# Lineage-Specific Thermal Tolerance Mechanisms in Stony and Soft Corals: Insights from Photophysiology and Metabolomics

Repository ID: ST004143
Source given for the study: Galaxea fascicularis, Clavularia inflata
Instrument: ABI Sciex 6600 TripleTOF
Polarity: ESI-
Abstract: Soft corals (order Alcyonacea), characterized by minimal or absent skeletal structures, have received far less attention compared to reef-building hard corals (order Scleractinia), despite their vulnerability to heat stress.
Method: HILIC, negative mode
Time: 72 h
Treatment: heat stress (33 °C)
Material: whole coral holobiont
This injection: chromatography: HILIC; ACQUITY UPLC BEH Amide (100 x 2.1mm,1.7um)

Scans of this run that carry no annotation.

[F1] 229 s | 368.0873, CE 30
# > 60 %
201.023
# 25–60 %
59.013
# 5–25 %
157.035

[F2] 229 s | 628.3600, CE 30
# > 60 %
628.365
# 5–25 %
610.352 598.354
# ≤ 5 %
413.253 300.168

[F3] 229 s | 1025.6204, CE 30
# > 60 %
1025.622
# 5–25 %
797.417 769.372
# ≤ 5 %
815.448 815.411 787.420 787.390 769.400 647.320 647.286 559.175 541.181 331.260

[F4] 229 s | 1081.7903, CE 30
# > 60 %
1081.798
# 5–25 %
1025.577 1021.600
# ≤ 5 %
1025.611

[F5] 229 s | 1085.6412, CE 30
# > 60 %
1025.627
# ≤ 5 %
1024.611 815.420 769.383

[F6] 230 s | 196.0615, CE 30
# > 60 %
80.966 79.959

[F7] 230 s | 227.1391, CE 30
# > 60 %
153.041 59.013
# 25–60 %
152.037 79.958 60.017
# 5–25 %
80.957
# ≤ 5 %
114.055 106.981

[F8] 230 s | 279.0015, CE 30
# > 60 %
61.989

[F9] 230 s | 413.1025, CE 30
# > 60 %
152.039 138.057
# 25–60 %
200.055

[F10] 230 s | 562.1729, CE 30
# > 60 %
274.036 228.059 166.050 106.978
# 25–60 %
228.088 226.071 184.064
# 5–25 %
228.045 60.991

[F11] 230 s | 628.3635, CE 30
# > 60 %
628.359
# 5–25 %
598.355
# ≤ 5 %
610.345 598.377 448.269 428.248

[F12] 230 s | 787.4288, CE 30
# > 60 %
667.265 628.374 256.094

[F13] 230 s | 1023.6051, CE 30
# > 60 %
1023.608
# 5–25 %
795.385 769.371
# ≤ 5 %
813.419 795.417 787.399 559.181 541.208 541.169 522.278 397.136

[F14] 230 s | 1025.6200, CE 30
# > 60 %
1025.630
# ≤ 5 %
815.435 797.415 797.379 787.405 787.370 769.387 653.348 559.194 543.183 541.181

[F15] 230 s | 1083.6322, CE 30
# > 60 %
1023.610
# 5–25 %
769.380
# ≤ 5 %
1025.641 1025.613 1023.707 813.425 795.400 541.177

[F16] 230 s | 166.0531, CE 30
# > 60 %
79.957

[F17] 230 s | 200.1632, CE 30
# > 60 %
110.960 61.988

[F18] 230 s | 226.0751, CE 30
# > 60 %
152.038 59.014
# 25–60 %
79.957
# ≤ 5 %
106.980

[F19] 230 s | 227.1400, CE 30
# > 60 %
153.042 152.036 59.014
# 25–60 %
79.959
# 5–25 %
99.007 80.957 60.017
# ≤ 5 %
106.982

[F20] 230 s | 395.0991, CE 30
# > 60 %
166.051 152.035 106.982
# 25–60 %
395.103 79.957
# 5–25 %
335.088 335.072 274.938 228.138 187.027 157.014 154.036 60.993 59.016

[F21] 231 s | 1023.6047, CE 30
# > 60 %
1023.611
# 5–25 %
795.416 643.282
# ≤ 5 %
813.421 787.404 769.392 769.356 643.300 559.163 541.175 327.220

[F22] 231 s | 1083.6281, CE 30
# > 60 %
1023.610
# 5–25 %
795.405 769.392

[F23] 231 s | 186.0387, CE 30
# > 60 %
99.008

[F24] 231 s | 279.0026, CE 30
# > 60 %
136.993 78.988 61.990

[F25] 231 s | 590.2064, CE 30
# > 60 %
226.077
# 25–60 %
530.284 530.261 256.096 256.087 182.047
# 5–25 %
197.008

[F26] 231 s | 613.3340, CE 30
# > 60 %
613.330
# 25–60 %
599.319
# ≤ 5 %
315.052 201.025

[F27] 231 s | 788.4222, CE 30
# > 60 %
788.428
# 5–25 %
788.463 788.377

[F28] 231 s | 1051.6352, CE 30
# > 60 %
1051.629
# 25–60 %
1051.680

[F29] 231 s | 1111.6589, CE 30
# > 60 %
1051.639
# 5–25 %
1051.685

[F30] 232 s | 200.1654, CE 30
# > 60 %
61.990
